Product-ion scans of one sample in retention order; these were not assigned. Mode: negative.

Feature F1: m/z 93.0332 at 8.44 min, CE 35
x=65.013 y=5
x=65.038 y=2
x=65.997 y=2
x=66.034 y=1
x=73.010 y=5
x=74.990 y=1
x=93.033 y=100

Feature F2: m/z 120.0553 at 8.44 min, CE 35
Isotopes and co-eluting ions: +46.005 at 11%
x=56.892 y=1
x=61.987 y=9
x=65.013 y=3
x=79.029 y=4
x=82.955 y=1
x=120.056 y=100

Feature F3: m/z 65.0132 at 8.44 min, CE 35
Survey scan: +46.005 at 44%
x=54.935 y=1
x=65.013 y=100

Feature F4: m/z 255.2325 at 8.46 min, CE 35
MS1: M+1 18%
x=150.016 y=1
x=255.233 y=100

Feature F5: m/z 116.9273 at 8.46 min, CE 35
x=73.028 y=2
x=90.008 y=5
x=90.970 y=1
x=99.925 y=18
x=116.927 y=100

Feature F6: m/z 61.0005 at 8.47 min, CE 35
x=60.992 y=100

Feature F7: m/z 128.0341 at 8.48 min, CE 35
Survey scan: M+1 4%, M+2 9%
x=82.029 y=3
x=84.044 y=1
x=107.135 y=1
x=128.034 y=100

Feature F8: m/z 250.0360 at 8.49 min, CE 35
x=52.039 y=19
x=58.976 y=20
x=61.987 y=29
x=135.826 y=19
x=166.054 y=100
x=210.074 y=59

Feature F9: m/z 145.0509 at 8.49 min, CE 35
x=77.013 y=9
x=96.913 y=6
x=100.925 y=16
x=118.040 y=100
x=145.051 y=34

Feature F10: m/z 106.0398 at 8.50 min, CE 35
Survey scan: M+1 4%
x=59.995 y=7
x=64.018 y=9
x=65.013 y=14
x=79.029 y=1
x=103.919 y=1
x=106.040 y=100

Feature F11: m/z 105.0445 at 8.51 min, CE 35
x=52.977 y=2
x=59.995 y=7
x=64.018 y=24
x=65.013 y=4
x=65.976 y=2
x=75.992 y=2
x=101.924 y=2
x=105.045 y=100

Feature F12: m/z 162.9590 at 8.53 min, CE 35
x=56.995 y=100
x=61.987 y=17
x=82.040 y=9
x=120.055 y=5
x=121.051 y=37
x=122.966 y=41
x=136.050 y=10
x=140.977 y=31
x=162.959 y=9

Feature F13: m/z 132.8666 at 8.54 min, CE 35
x=65.013 y=4
x=74.989 y=2
x=82.040 y=2
x=91.029 y=3
x=92.024 y=1
x=92.032 y=2
x=93.000 y=9
x=103.919 y=2
x=106.040 y=4
x=132.867 y=100

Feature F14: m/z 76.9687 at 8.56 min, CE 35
x=59.966 y=4
x=59.984 y=4
x=76.969 y=100

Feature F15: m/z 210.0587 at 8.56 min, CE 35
x=61.987 y=4
x=63.961 y=14
x=64.969 y=15
x=92.049 y=8
x=141.000 y=72
x=156.011 y=62
x=183.067 y=4
x=210.059 y=100

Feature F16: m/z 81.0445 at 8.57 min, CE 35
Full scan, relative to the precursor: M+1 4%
x=64.018 y=6
x=65.013 y=15
x=81.045 y=100

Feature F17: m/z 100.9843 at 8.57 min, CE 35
x=56.995 y=100
x=58.029 y=30
x=59.976 y=14
x=60.992 y=68
x=61.987 y=16
x=62.070 y=17
x=63.997 y=15
x=74.992 y=33
x=91.092 y=16

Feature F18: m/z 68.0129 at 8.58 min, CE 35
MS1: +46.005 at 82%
x=50.002 y=40
x=65.997 y=3
x=68.013 y=100

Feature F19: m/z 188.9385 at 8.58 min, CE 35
x=56.995 y=97
x=59.984 y=15
x=61.987 y=10
x=65.013 y=5
x=102.055 y=5
x=106.040 y=5
x=147.067 y=10
x=148.961 y=20
x=162.959 y=5
x=188.939 y=100

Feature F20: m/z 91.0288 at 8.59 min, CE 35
x=50.002 y=24
x=59.013 y=1
x=59.966 y=3
x=64.005 y=1
x=64.018 y=6
x=65.013 y=2
x=74.990 y=17
x=75.961 y=2
x=91.029 y=100

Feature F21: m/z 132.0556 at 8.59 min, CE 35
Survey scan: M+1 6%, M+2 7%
x=64.018 y=7
x=65.013 y=18
x=67.029 y=75
x=77.013 y=12
x=81.045 y=19
x=91.029 y=100
x=93.000 y=8
x=94.034 y=4
x=105.045 y=35
x=132.056 y=90

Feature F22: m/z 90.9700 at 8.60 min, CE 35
x=50.002 y=14
x=59.966 y=3
x=64.005 y=1
x=64.018 y=4
x=72.880 y=1
x=74.990 y=16
x=75.961 y=3
x=90.970 y=100

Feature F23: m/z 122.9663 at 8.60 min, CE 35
x=56.994 y=32
x=58.029 y=18
x=59.984 y=11
x=64.018 y=10
x=67.029 y=9
x=81.045 y=100
x=82.029 y=30
x=95.060 y=9
x=96.044 y=11
x=109.911 y=7

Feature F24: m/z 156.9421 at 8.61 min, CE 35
x=65.013 y=4
x=74.993 y=5
x=90.970 y=100
x=92.049 y=6
x=93.053 y=34
x=115.029 y=5
x=130.040 y=15
x=156.942 y=7

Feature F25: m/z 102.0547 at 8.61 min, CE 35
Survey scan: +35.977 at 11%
x=61.987 y=100
x=70.927 y=5
x=73.028 y=72
x=76.043 y=5
x=99.109 y=5
x=102.055 y=91

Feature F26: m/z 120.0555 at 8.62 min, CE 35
x=61.987 y=8
x=65.013 y=4
x=65.997 y=2
x=79.029 y=3
x=93.045 y=2
x=105.032 y=2
x=114.915 y=2
x=116.001 y=1
x=120.056 y=100

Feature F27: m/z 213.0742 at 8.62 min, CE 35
x=63.961 y=11
x=64.969 y=21
x=92.049 y=3
x=93.053 y=3
x=136.043 y=2
x=141.001 y=4
x=142.004 y=4
x=147.100 y=7
x=149.115 y=11
x=213.078 y=100

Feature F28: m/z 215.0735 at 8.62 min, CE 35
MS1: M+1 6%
x=65.957 y=12
x=66.965 y=21
x=93.053 y=4
x=142.996 y=4
x=144.000 y=5
x=144.008 y=5
x=147.100 y=9
x=148.961 y=3
x=149.115 y=14
x=215.074 y=100

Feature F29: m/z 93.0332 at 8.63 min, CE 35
x=64.003 y=1
x=65.013 y=4
x=65.038 y=1
x=65.997 y=2
x=66.017 y=1
x=66.034 y=1
x=73.010 y=4
x=74.989 y=1
x=93.033 y=100

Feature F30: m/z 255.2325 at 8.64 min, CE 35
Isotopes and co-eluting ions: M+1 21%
x=150.016 y=1
x=255.233 y=100

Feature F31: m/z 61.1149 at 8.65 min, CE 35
x=60.992 y=100

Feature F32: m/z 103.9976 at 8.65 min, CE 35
x=54.053 y=32
x=60.008 y=100
x=72.891 y=28
x=72.944 y=29

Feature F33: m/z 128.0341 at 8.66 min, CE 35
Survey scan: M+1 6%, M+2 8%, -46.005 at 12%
x=50.075 y=1
x=79.956 y=1
x=82.029 y=2
x=84.044 y=1
x=118.930 y=1
x=128.034 y=100

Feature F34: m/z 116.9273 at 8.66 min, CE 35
x=57.033 y=1
x=63.971 y=1
x=73.028 y=3
x=90.008 y=5
x=90.970 y=2
x=99.925 y=18
x=116.927 y=100

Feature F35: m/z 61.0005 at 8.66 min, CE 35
x=60.992 y=100

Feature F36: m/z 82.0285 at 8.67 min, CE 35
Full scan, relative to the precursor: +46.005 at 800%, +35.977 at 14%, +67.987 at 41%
x=56.030 y=2
x=60.086 y=2
x=64.018 y=6
x=64.979 y=2
x=65.997 y=8
x=66.009 y=7
x=66.986 y=2
x=69.878 y=2
x=72.879 y=2
x=82.029 y=100

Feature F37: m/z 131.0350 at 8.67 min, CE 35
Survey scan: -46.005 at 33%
x=60.030 y=4
x=65.013 y=25
x=67.029 y=9
x=89.013 y=33
x=90.970 y=8
x=91.029 y=15
x=94.962 y=3
x=105.045 y=6
x=119.013 y=3
x=131.035 y=100

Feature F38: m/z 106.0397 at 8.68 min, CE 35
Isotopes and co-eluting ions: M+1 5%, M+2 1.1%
x=59.995 y=6
x=64.018 y=11
x=65.013 y=16
x=103.919 y=1
x=106.040 y=100

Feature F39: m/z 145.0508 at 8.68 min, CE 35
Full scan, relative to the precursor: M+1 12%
x=61.987 y=6
x=64.018 y=8
x=64.084 y=6
x=77.013 y=17
x=90.009 y=8
x=100.925 y=9
x=101.059 y=8
x=118.040 y=100
x=138.041 y=6
x=145.051 y=36

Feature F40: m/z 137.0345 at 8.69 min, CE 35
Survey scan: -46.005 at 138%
x=66.034 y=7
x=80.964 y=4
x=93.045 y=100
x=137.035 y=26

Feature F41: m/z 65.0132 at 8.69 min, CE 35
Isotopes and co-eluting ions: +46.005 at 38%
x=64.005 y=2
x=64.969 y=1
x=64.978 y=1
x=65.013 y=100

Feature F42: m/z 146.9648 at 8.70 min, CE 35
x=61.987 y=100

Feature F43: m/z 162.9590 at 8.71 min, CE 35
x=56.995 y=100
x=61.987 y=13
x=82.040 y=11
x=120.056 y=4
x=121.051 y=35
x=122.966 y=42
x=136.051 y=7
x=140.977 y=26
x=162.959 y=9

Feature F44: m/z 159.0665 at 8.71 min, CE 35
x=61.987 y=100
x=65.013 y=44
x=78.918 y=85
x=85.028 y=31
x=106.040 y=43
x=115.075 y=25
x=118.040 y=26
x=118.941 y=21
x=132.056 y=34
x=159.067 y=57

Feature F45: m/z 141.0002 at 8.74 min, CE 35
x=63.961 y=16
x=74.993 y=100
x=141.000 y=17

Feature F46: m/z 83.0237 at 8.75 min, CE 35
x=59.918 y=1
x=66.958 y=3
x=83.024 y=100

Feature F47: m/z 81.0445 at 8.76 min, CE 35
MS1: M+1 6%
x=64.018 y=5
x=65.013 y=21
x=81.045 y=100

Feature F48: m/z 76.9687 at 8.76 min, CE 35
x=59.966 y=3
x=59.984 y=4
x=76.969 y=100

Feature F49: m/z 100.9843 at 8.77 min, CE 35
x=56.995 y=100
x=58.029 y=29
x=60.992 y=46
x=61.987 y=40
x=74.993 y=60
x=75.045 y=16
x=77.076 y=17

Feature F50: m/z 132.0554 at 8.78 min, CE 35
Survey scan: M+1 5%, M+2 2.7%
x=50.002 y=4
x=64.018 y=4
x=65.013 y=12
x=67.029 y=73
x=77.013 y=4
x=81.045 y=17
x=91.029 y=100
x=93.000 y=4
x=105.045 y=26
x=132.056 y=98

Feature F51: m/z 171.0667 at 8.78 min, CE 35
x=65.013 y=38
x=80.916 y=9
x=81.045 y=11
x=89.013 y=27
x=96.959 y=22
x=105.045 y=31
x=127.075 y=12
x=130.040 y=16
x=144.056 y=45
x=171.067 y=100

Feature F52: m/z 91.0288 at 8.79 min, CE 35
x=50.002 y=24
x=59.966 y=3
x=64.018 y=4
x=65.013 y=3
x=74.990 y=25
x=75.961 y=3
x=91.029 y=100

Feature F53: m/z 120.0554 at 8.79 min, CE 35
x=58.921 y=2
x=61.987 y=13
x=61.990 y=2
x=65.013 y=3
x=79.029 y=4
x=80.915 y=5
x=91.937 y=2
x=103.919 y=3
x=120.055 y=100

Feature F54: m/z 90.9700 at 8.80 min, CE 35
x=50.002 y=22
x=59.013 y=2
x=59.926 y=1
x=59.966 y=3
x=64.018 y=5
x=65.013 y=2
x=74.990 y=18
x=75.961 y=3
x=90.970 y=100

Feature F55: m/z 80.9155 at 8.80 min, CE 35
x=65.013 y=1
x=80.916 y=100

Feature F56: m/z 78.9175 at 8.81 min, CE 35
x=78.918 y=100
x=78.966 y=1

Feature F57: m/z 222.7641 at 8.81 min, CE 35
x=78.918 y=5
x=80.916 y=4
x=90.970 y=3
x=156.942 y=13
x=200.932 y=2
x=222.764 y=100

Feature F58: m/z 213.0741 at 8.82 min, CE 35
x=63.961 y=10
x=64.969 y=20
x=92.049 y=3
x=93.053 y=3
x=136.043 y=3
x=141.001 y=4
x=142.004 y=5
x=147.100 y=7
x=149.116 y=12
x=213.078 y=100

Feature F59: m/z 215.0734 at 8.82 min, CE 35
x=65.957 y=12
x=66.965 y=21
x=93.053 y=4
x=142.996 y=4
x=144.000 y=5
x=144.008 y=5
x=147.100 y=8
x=148.961 y=4
x=149.116 y=13
x=215.074 y=100

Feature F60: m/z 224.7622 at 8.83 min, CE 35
x=78.918 y=6
x=80.916 y=7
x=224.762 y=100

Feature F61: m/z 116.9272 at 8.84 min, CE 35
x=60.992 y=1
x=73.028 y=4
x=73.030 y=1
x=90.009 y=4
x=90.970 y=1
x=99.925 y=18
x=116.927 y=100

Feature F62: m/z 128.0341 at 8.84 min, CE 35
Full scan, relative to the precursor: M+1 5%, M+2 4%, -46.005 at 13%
x=79.956 y=2
x=82.029 y=2
x=83.867 y=1
x=117.012 y=1
x=128.034 y=100

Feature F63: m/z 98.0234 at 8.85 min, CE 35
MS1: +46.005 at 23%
x=60.987 y=3
x=75.957 y=4
x=81.952 y=4
x=98.024 y=100

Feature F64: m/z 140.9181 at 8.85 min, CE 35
x=63.961 y=17
x=74.993 y=100
x=78.918 y=12

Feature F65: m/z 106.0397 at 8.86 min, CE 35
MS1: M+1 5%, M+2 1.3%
x=59.995 y=7
x=64.018 y=11
x=65.013 y=16
x=103.919 y=1
x=106.040 y=100

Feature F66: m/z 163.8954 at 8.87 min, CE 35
x=61.987 y=52
x=78.918 y=100
x=163.896 y=15

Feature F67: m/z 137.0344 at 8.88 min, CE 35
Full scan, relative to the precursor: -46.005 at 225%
x=65.997 y=5
x=78.918 y=23
x=93.045 y=100
x=137.034 y=25

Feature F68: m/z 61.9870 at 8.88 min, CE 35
x=61.987 y=100
x=61.995 y=16

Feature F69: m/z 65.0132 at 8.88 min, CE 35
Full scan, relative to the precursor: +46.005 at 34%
x=64.005 y=3
x=64.969 y=1
x=65.013 y=100

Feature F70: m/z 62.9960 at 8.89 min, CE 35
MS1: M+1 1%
x=62.996 y=100

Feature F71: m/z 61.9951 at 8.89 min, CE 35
x=61.987 y=100
x=61.995 y=15

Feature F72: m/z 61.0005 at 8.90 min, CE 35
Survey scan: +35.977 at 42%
x=60.992 y=100

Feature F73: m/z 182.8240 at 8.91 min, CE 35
x=78.918 y=57
x=80.916 y=59
x=182.824 y=100

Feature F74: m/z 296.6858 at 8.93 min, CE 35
x=78.918 y=23
x=80.916 y=40
x=296.686 y=100

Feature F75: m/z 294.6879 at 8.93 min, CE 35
x=78.918 y=37
x=80.916 y=21
x=294.688 y=100

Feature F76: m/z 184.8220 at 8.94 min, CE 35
x=80.916 y=100
x=184.822 y=88

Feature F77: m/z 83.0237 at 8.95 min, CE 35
x=64.085 y=1
x=66.958 y=1
x=83.024 y=100

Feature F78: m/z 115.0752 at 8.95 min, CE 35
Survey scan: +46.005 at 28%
x=59.013 y=7
x=71.013 y=14
x=71.049 y=15
x=73.040 y=9
x=74.993 y=7
x=75.061 y=5
x=115.075 y=100

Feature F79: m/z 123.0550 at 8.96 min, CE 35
x=56.995 y=14
x=58.029 y=20
x=60.992 y=8
x=64.018 y=12
x=64.071 y=8
x=65.013 y=9
x=81.045 y=100
x=82.029 y=35
x=96.044 y=8
x=123.055 y=87

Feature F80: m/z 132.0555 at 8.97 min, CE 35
x=57.008 y=5
x=64.018 y=6
x=65.013 y=8
x=67.029 y=66
x=81.045 y=20
x=91.029 y=100
x=93.000 y=8
x=105.045 y=28
x=113.927 y=5
x=132.056 y=89

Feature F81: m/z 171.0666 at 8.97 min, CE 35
x=65.013 y=38
x=80.916 y=82
x=89.013 y=20
x=96.959 y=20
x=105.045 y=19
x=127.075 y=22
x=129.045 y=9
x=130.040 y=15
x=144.056 y=35
x=171.067 y=100

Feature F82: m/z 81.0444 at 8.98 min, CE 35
x=80.916 y=100

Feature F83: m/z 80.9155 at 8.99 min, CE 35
x=80.916 y=100

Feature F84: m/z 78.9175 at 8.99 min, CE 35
x=78.918 y=100

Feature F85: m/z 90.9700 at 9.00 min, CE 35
x=50.002 y=17
x=59.032 y=1
x=59.966 y=4
x=64.018 y=5
x=65.013 y=2
x=74.990 y=24
x=75.961 y=5
x=90.970 y=100

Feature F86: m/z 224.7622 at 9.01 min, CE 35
x=78.918 y=4
x=80.916 y=9
x=184.822 y=1
x=224.762 y=100

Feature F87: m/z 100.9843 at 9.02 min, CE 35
x=51.990 y=21
x=56.995 y=100
x=58.029 y=50
x=60.992 y=38
x=61.049 y=21
x=72.876 y=26
x=73.028 y=34
x=74.993 y=26

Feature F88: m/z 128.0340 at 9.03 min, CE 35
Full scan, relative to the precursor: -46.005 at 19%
x=52.954 y=1
x=72.087 y=1
x=76.024 y=1
x=82.028 y=2
x=128.034 y=100

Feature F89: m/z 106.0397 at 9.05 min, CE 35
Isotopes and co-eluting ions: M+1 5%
x=59.995 y=6
x=64.018 y=11
x=65.013 y=14
x=79.029 y=1
x=103.919 y=1
x=106.040 y=100

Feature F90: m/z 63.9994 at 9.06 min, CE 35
x=63.961 y=3
x=63.991 y=100
x=63.999 y=21

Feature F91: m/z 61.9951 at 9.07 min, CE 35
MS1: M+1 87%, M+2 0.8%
x=61.987 y=100
x=61.995 y=20

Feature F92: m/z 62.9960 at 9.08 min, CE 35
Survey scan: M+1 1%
x=60.992 y=1
x=62.996 y=100

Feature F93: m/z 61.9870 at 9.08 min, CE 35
x=61.987 y=100
x=61.995 y=21

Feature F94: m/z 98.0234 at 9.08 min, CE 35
x=51.081 y=3
x=52.917 y=3
x=69.931 y=3
x=72.970 y=3
x=81.952 y=4
x=98.023 y=100

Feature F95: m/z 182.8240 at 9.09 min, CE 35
x=78.918 y=56
x=80.916 y=57
x=182.824 y=100

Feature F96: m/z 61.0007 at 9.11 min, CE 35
x=60.992 y=100

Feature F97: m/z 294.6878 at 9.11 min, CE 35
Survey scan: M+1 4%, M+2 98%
x=78.918 y=39
x=80.916 y=21
x=294.688 y=100

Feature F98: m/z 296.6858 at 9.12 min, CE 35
x=78.918 y=24
x=80.916 y=41
x=296.686 y=100

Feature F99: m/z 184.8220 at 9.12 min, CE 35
x=80.916 y=100
x=184.822 y=90

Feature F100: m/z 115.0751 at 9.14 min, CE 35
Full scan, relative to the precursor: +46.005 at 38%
x=71.013 y=20
x=71.049 y=7
x=73.039 y=17
x=85.018 y=7
x=97.930 y=8
x=115.075 y=100

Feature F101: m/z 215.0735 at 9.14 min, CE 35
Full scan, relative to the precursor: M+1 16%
x=65.957 y=11
x=66.965 y=22
x=78.918 y=8
x=93.053 y=4
x=142.996 y=3
x=144.000 y=4
x=144.008 y=5
x=147.100 y=9
x=149.116 y=13
x=215.074 y=100

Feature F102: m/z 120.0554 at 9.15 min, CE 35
x=65.013 y=5
x=76.064 y=3
x=79.029 y=3
x=80.916 y=39
x=100.924 y=3
x=120.055 y=100

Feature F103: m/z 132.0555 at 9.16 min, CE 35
x=65.013 y=13
x=67.029 y=69
x=77.013 y=5
x=78.882 y=5
x=81.044 y=24
x=90.034 y=4
x=91.029 y=92
x=93.000 y=5
x=105.044 y=26
x=132.056 y=100

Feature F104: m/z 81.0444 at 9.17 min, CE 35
x=80.916 y=100

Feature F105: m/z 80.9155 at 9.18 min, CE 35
x=80.916 y=100

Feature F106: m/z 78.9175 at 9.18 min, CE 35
x=78.918 y=100

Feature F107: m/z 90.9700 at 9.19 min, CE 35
x=50.002 y=16
x=59.966 y=4
x=64.018 y=4
x=74.990 y=23
x=75.961 y=5
x=79.996 y=1
x=90.970 y=100

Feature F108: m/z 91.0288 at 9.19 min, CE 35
x=50.002 y=26
x=59.966 y=4
x=61.898 y=2
x=63.010 y=2
x=64.018 y=4
x=65.013 y=2
x=74.990 y=28
x=75.961 y=4
x=91.029 y=100

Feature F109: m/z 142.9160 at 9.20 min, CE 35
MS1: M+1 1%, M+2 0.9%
x=80.916 y=100
x=96.022 y=34
x=115.143 y=34
x=137.853 y=30

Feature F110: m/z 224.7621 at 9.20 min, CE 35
x=78.918 y=4
x=80.916 y=9
x=184.822 y=1
x=224.762 y=100

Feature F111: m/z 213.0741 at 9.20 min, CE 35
x=63.961 y=10
x=64.969 y=21
x=92.049 y=3
x=93.053 y=3
x=136.043 y=3
x=141.000 y=3
x=142.004 y=5
x=147.100 y=7
x=149.115 y=11
x=213.078 y=100

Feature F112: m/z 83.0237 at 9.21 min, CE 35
x=57.080 y=1
x=65.013 y=1
x=66.958 y=1
x=83.024 y=100

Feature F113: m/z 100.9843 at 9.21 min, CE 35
x=56.995 y=100
x=57.033 y=22
x=58.029 y=58
x=60.992 y=21
x=74.993 y=19

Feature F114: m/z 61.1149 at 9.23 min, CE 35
x=60.992 y=100

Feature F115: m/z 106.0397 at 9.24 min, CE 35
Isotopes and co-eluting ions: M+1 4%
x=59.995 y=9
x=64.018 y=10
x=65.013 y=15
x=73.964 y=1
x=96.881 y=1
x=103.919 y=2
x=106.040 y=100

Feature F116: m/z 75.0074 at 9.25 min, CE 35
x=50.029 y=2
x=59.966 y=16
x=72.565 y=4
x=72.992 y=6
x=75.007 y=100

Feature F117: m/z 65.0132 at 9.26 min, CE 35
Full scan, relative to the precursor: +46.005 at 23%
x=63.961 y=1
x=64.005 y=2
x=64.969 y=1
x=65.013 y=100

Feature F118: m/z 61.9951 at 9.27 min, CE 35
x=61.987 y=100
x=61.995 y=20

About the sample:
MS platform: Q Exactive
Run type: blank
Method: HILIC negative mode DDA
Data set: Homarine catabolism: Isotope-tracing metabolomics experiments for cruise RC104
